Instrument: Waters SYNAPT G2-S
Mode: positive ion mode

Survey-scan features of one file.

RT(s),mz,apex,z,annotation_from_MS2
72,721.5044,5.7e5,1,
72,663.4514,5.3e5,1,Tris(2;4-di-tert-butylphenyl)phosphate; C42H63O4P [M+H]+
72,701.4073,1.8e5,1,
72,607.3887,5.4e4,-,
72,439.2018,4.1e4,-,
76,430.2424,3.6e5,-,
76,301.2157,6.6e4,-,
76,285.2208,3.4e4,-,
76,267.2103,1.5e4,-,
76,227.1797,1.0e4,-,
81,385.2724,1.2e5,-,
81,119.0856,1.1e5,-,
81,567.3273,6.3e4,-,
81,591.3844,6.1e4,-,
81,547.3576,5.8e4,-,
81,635.4104,3.7e4,-,
81,577.3690,2.9e4,-,
81,489.3174,1.7e4,-,
85,767.4888,1.2e5,-,
85,709.4469,9.8e4,-,
85,485.3562,6.9e4,-,
85,766.5278,6.6e4,-,
85,679.4368,4.8e4,-,
85,621.3947,2.2e4,-,
85,783.4898,1.9e4,-,
85,693.4646,9.2e3,-,
90,165.0480,9.5e4,-,
93,133.0763,5.0e5,-,C8H9N2+
93,725.5168,1.5e5,-,
93,769.5428,1.3e5,-,
93,769.4641,6.0e4,-,
93,282.2785,1.4e4,-,
97,304.2990,1.6e5,1,
97,284.3305,6.0e4,-,
106,758.5665,1.0e6,-,
106,778.5359,2.8e5,-,
106,822.5335,1.0e5,-,
106,792.5520,6.7e4,-,
106,794.5644,4.4e4,-,
106,124.9998,2.8e4,-,
111,496.3382,6.5e6,-,LPC 16:0; C24H50NO7P [M+H]+
111,184.0731,6.9e5,1,C5H15NO4P+
111,478.3272,4.3e5,-,
111,550.3267,4.2e4,-,
111,385.2721,3.1e4,-,
111,623.5001,3.0e4,-,
111,849.4413,2.9e4,-,
111,599.5002,2.2e4,-,
111,476.3089,1.9e4,-,
111,764.5187,1.8e4,1,
111,784.4881,1.4e4,-,
111,808.5117,1.0e4,-,
115,123.0553,3.9e5,1,
120,480.2759,1.3e6,1,
120,462.2657,7.7e5,1,
120,496.2709,2.7e5,1,
120,498.2862,2.4e5,-,
120,554.2517,2.0e5,-,
120,337.2518,1.1e5,1,
120,478.2603,1.0e5,1,
120,497.3018,6.4e4,-,
120,552.2365,6.4e4,1,
120,460.2499,5.6e4,1,
120,355.2623,4.9e4,1,
120,319.2410,3.5e4,1,
120,450.2658,3.0e4,1,
120,515.3123,3.0e4,-,
120,335.2361,2.8e4,-,
120,688.3424,2.8e4,1,
120,514.2817,2.6e4,-,
120,126.0220,2.3e4,-,
120,536.2617,1.8e4,-,
120,590.1923,1.7e4,-,
120,353.2465,1.4e4,-,
120,574.2174,1.2e4,-,
120,632.4029,1.1e4,-,
120,317.2254,1.0e4,-,
123,644.3741,1.8e4,1,
127,664.3428,2.2e4,1,
132,153.0661,1.3e4,-,
136,642.3584,8.8e3,1,
141,250.0931,1.1e5,-,
141,136.0618,7.6e4,1,
141,267.1445,3.1e4,-,
141,717.3642,2.4e4,1,
141,673.3373,2.2e4,-,
141,761.3897,2.0e4,1,
141,136.0393,1.7e4,-,
141,298.0961,1.1e4,-,
141,652.4084,1.0e4,-,
141,696.4347,1.0e4,-,
141,740.4596,9.4e3,1,
144,796.5216,3.5e4,1,
144,805.4160,2.1e4,1,
144,818.5066,1.6e4,-,
144,822.5341,1.5e4,1,
144,849.4429,1.5e4,-,
144,784.4877,1.1e4,1,
149,844.5220,6.2e4,1,
149,820.5216,3.9e4,1,
149,828.5481,2.1e4,1,
149,285.0976,1.7e4,1,
153,167.0923,2.7e4,1,
157,806.5664,5.9e5,1,C46H80NO8P [M+H]+
157,782.5660,3.6e5,1,
157,780.5504,1.4e5,1,
157,832.5810,8.6e4,1,PC 40:7; C48H82NO8P [M+H]+
157,804.5501,8.3e4,1,
157,830.5656,6.2e4,1,
157,778.5350,1.7e4,-,
157,448.3403,1.1e4,1,
162,462.2658,2.6e6,1,
162,554.2523,6.5e5,1,
162,758.5661,4.8e5,1,PC 34:2; C42H80NO8P [M+H]+
162,337.2518,2.9e5,1,
162,756.5508,1.2e5,1,
162,538.2776,1.0e5,1,
162,319.2412,8.6e4,1,
162,574.3495,5.2e4,1,
162,209.1322,4.2e4,1,
162,536.2421,3.7e4,1,
162,520.2673,2.2e4,1,
162,429.2386,2.1e4,1,
162,227.1427,2.0e4,1,
162,632.4017,1.7e4,1,
162,732.5498,1.7e4,1,
162,126.0219,1.2e4,-,
162,730.5347,1.1e4,1,
162,518.2316,1.1e4,1,
162,413.2646,1.1e4,1,
162,199.1478,9.4e3,-,
162,183.1165,8.8e3,-,
165,616.3426,1.8e4,1,
165,612.3052,8.9e3,1,
174,453.2080,1.0e4,-,
174,409.1820,1.0e4,1,
179,585.2863,1.2e4,-,
179,497.2340,1.1e4,-,
179,629.3114,1.1e4,-,
183,137.0458,1.5e4,-,
191,480.2763,5.8e5,1,
191,498.2868,8.3e4,1,
195,568.3377,3.2e5,1,LPC 22:6; C30H50NO7P [M+H]+
195,526.3269,9.9e3,1,
195,450.2657,9.3e3,1,
200,524.3688,4.9e5,1,LPC 18:0; C26H54NO7P [M+H]+
200,544.3374,3.0e5,1,LPC 20:4; C28H50NO7P [M+H]+
200,506.3582,1.1e4,1,
200,548.3651,9.9e3,1,
204,522.3529,3.9e5,1,
204,184.0733,9.5e4,1,
204,136.0619,6.8e4,1,
204,510.3533,1.6e4,1,
209,496.3382,2.0e6,1,LPC 16:0; C24H50NO7P [M+H]+
209,520.3377,6.2e5,1,LPC 18:2; C26H50NO7P [M+H]+
209,497.3025,1.9e4,-,
209,502.3274,1.5e4,-,
209,515.3119,9.2e3,1,
213,494.3223,6.5e4,1,
213,478.3275,5.1e4,1,
213,496.2708,4.7e4,1,
213,552.2368,2.1e4,1,
213,590.1929,9.5e3,1,
225,502.2906,4.3e4,1,
225,526.2906,2.6e4,1,
225,482.3220,2.0e4,1,
225,540.2454,1.2e4,1,
230,480.3066,1.9e4,1,
238,268.1034,2.6e4,1,
238,454.2907,2.3e4,1,
238,313.2729,1.1e4,-,
242,534.2933,4.7e5,1,
242,562.3237,2.0e5,1,
242,558.2932,1.7e5,1,
242,606.2929,1.4e5,1,
242,518.3195,1.2e5,1,
242,582.2929,1.2e5,1,
242,590.3188,3.2e4,1,
242,566.3191,3.1e4,1,
242,492.2462,1.2e4,1,
242,475.2201,1.2e4,1,
242,459.2463,1.1e4,-,
242,113.0345,9.9e3,-,
242,436.2803,9.5e3,1,
242,585.3071,8.7e3,1,
246,560.3076,1.4e5,1,
246,546.3507,1.1e5,1,C26H54NNaO7P+
246,576.2342,9.9e4,1,
246,104.1070,3.6e4,-,
246,580.2776,1.1e4,1,
251,592.2083,1.5e5,1,
251,542.3202,6.5e4,1,
251,302.1955,1.5e4,1,
251,563.2193,1.3e4,1,
251,504.3421,9.8e3,-,
255,574.3496,8.7e3,1,
260,463.2689,3.6e5,-,
260,209.1321,2.0e4,1,
260,465.2676,1.8e4,-,
260,227.1422,1.1e4,1,
268,137.0461,2.3e6,1,
268,119.0353,5.6e4,1,
268,110.0350,5.0e4,1,
268,652.3348,4.6e4,1,
268,532.2775,1.7e4,1,
268,516.3005,9.5e3,1,
272,137.0632,1.5e4,-,
289,332.3305,6.6e4,-,
293,608.2356,1.5e4,1,
293,385.2722,1.1e4,1,
298,240.1017,3.4e5,1,C15H14NO2+
298,160.0757,7.2e4,-,
298,570.2800,7.0e4,1,C28H45NO9P+
298,632.4026,1.6e4,1,
298,574.3494,1.5e4,-,
298,552.2700,1.3e4,1,
298,173.0709,1.2e4,-,
301,152.0570,1.1e4,-,
305,166.0722,2.5e4,1,
305,431.2749,2.0e4,-,
305,526.3109,1.6e4,1,
305,260.1849,1.4e4,-,
305,391.2826,1.3e4,1,
310,377.1441,1.3e5,1,C17H21N4O6+
310,546.2799,3.7e4,1,
310,353.2465,3.6e4,1,
310,415.0997,3.1e4,1,
310,371.2567,1.5e4,1,
310,445.2332,1.3e4,-,
310,335.2361,1.1e4,-,
310,126.0660,1.0e4,-,
310,528.2694,1.0e4,1,
310,226.1800,8.9e3,-,
314,832.2374,1.3e4,1,
319,246.1808,3.3e4,1,
319,534.2932,3.0e4,1,
319,627.2900,1.0e4,1,
319,562.3241,8.7e3,-,
322,341.3044,2.0e5,1,
322,583.3221,1.3e5,1,
322,565.3113,9.8e4,1,
322,639.2875,5.8e4,1,
322,447.2491,3.3e4,1,
322,623.3136,3.3e4,-,
322,758.2188,1.6e4,1,
322,664.3426,1.3e4,1,
322,677.2428,9.2e3,-,
322,558.2938,9.2e3,-,
327,603.2908,2.5e5,1,
327,659.2566,7.3e4,1,
327,361.2728,7.1e4,1,C23H37O3+
327,621.3005,4.5e4,1,
327,643.2828,3.7e4,1,
327,585.2800,2.5e4,1,
327,269.2261,2.3e4,1,
327,697.2117,1.2e4,1,
327,363.2869,1.2e4,-,
327,287.2361,1.2e4,1,
327,317.0627,8.7e3,-,
331,339.2888,4.2e4,1,
331,581.3063,2.7e4,1,
331,563.2958,2.3e4,1,
331,316.2113,1.5e4,1,
331,637.2714,1.5e4,1,
335,333.3338,1.5e4,-,
335,616.3434,1.0e4,1,
339,304.2993,3.6e4,1,
339,138.0551,1.2e4,-,
339,337.2725,9.3e3,-,
343,313.2732,4.6e4,1,
343,537.2798,2.4e4,-,
343,360.3616,9.7e3,-,
348,207.1128,4.9e4,1,
348,555.2899,2.5e4,1,
348,611.2563,1.7e4,-,
348,120.0810,9.4e3,-,
348,595.2825,9.2e3,-,
352,355.2624,4.2e5,1,
352,373.2728,6.9e4,1,
352,246.1702,6.8e4,1,
352,447.2485,3.9e4,1,
352,431.2752,1.9e4,1,
357,304.2112,2.2e4,1,
364,164.0567,1.3e4,-,
369,173.1285,3.1e4,1,
369,664.2678,1.6e4,1,
369,290.1594,1.3e4,1,
369,385.2724,9.2e3,1,
369,648.2938,8.8e3,-,
372,570.2802,6.9e4,1,
372,546.2803,5.0e4,1,
372,526.3115,2.0e4,1,
372,608.2349,1.4e4,1,
372,552.2698,1.2e4,1,
372,584.2360,1.1e4,1,
372,528.2697,1.1e4,-,
372,592.2615,9.2e3,1,
377,603.2905,1.2e5,1,
377,341.3041,7.2e4,1,
377,583.3217,6.3e4,1,
377,565.3113,4.5e4,1,
377,361.2728,3.0e4,1,
377,659.2560,2.8e4,1,
377,621.3007,2.3e4,1,
377,643.2833,2.1e4,1,
377,639.2870,1.8e4,1,
377,623.3128,1.5e4,1,
377,585.2798,1.2e4,1,
377,269.2260,1.1e4,1,
381,137.0462,3.0e6,1,
381,307.0438,2.0e6,1,
381,291.0696,4.4e5,1,
381,559.1485,2.1e5,1,C20H24N8NaO10+
381,159.0278,1.3e5,1,
381,175.0017,9.3e4,1,
381,119.0353,7.0e4,1,
381,110.0350,6.3e4,1,
381,246.1808,2.3e4,1,
381,339.2889,1.4e4,1,
381,581.3060,1.2e4,1,
381,269.0875,1.0e4,-,
381,843.1942,1.0e4,1,
386,305.1602,3.0e4,1,
386,344.9990,1.1e4,-,
389,232.1542,7.9e4,1,
389,329.0250,1.2e4,1,
398,120.0811,4.5e5,1,C8H10N+
398,103.0544,5.6e4,1,
398,150.0775,2.4e4,-,
398,282.1194,1.7e4,1,
398,166.0865,1.4e4,-,
402,462.2657,2.3e5,1,
402,382.1782,5.4e4,1,
402,480.2759,4.0e4,1,C26H42NO5S+
402,338.1889,3.4e4,1,
402,337.2517,2.1e4,1,
402,536.2415,2.0e4,-,
402,554.2528,1.7e4,-,
402,558.2240,1.2e4,-,
402,595.3464,1.2e4,1,
402,520.2683,1.1e4,1,
402,574.1980,1.1e4,-,
406,188.0706,3.0e5,1,
406,146.0602,1.8e5,1,
406,420.1340,7.1e4,1,
406,118.0652,6.3e4,1,
406,144.0808,5.7e4,1,
406,170.0599,2.4e4,1,
406,159.0918,1.9e4,1,
406,404.1601,1.1e4,1,
406,132.0809,1.0e4,1,
406,143.0726,9.8e3,-,
410,158.1177,1.8e6,1,
410,196.0735,9.9e4,1,
410,337.2092,6.8e4,-,
410,180.0997,4.0e4,1,
410,353.1828,1.2e4,1,
419,230.0699,2.4e4,-,
419,323.1246,1.1e4,-,
419,278.1318,8.8e3,1,
422,244.0789,2.0e5,1,
422,138.0550,2.9e4,-,
422,260.0526,2.6e4,-,
422,593.3309,2.2e4,1,
422,357.2486,9.4e3,-,
422,534.2932,9.3e3,1,
422,496.3374,8.7e3,1,
427,153.0408,1.1e5,-,
427,276.1801,6.4e4,1,
427,228.9522,3.9e4,-,
427,136.0141,3.0e4,-,
427,301.2157,2.8e4,1,
427,323.1939,1.5e4,-,
427,110.0349,1.5e4,-,
427,226.0686,1.3e4,-,
427,251.0085,9.3e3,-,
431,144.1022,1.5e6,1,
431,182.0579,4.1e5,1,
431,166.0840,2.0e5,-,
436,283.1625,1.0e5,-,
436,299.1363,1.1e4,-,
439,118.0865,9.5e5,1,
439,156.0422,3.4e5,1,
439,140.0683,2.2e5,1,
439,112.0523,2.7e4,1,
439,218.1385,2.5e4,1,
439,216.0540,2.1e4,-,
439,135.0301,1.7e4,-,
439,306.0802,1.4e4,-,
444,257.1470,1.7e5,1,
444,273.1207,1.1e4,1,
451,357.2493,1.3e4,-,
451,240.1086,9.7e3,-,
460,104.1071,1.9e5,-,
468,141.0481,1.5e4,-,
468,229.1545,1.2e4,1,
473,126.0221,1.6e5,1,
473,773.0743,1.6e5,1,
473,413.9993,4.6e4,1,
473,200.1216,2.8e4,1,
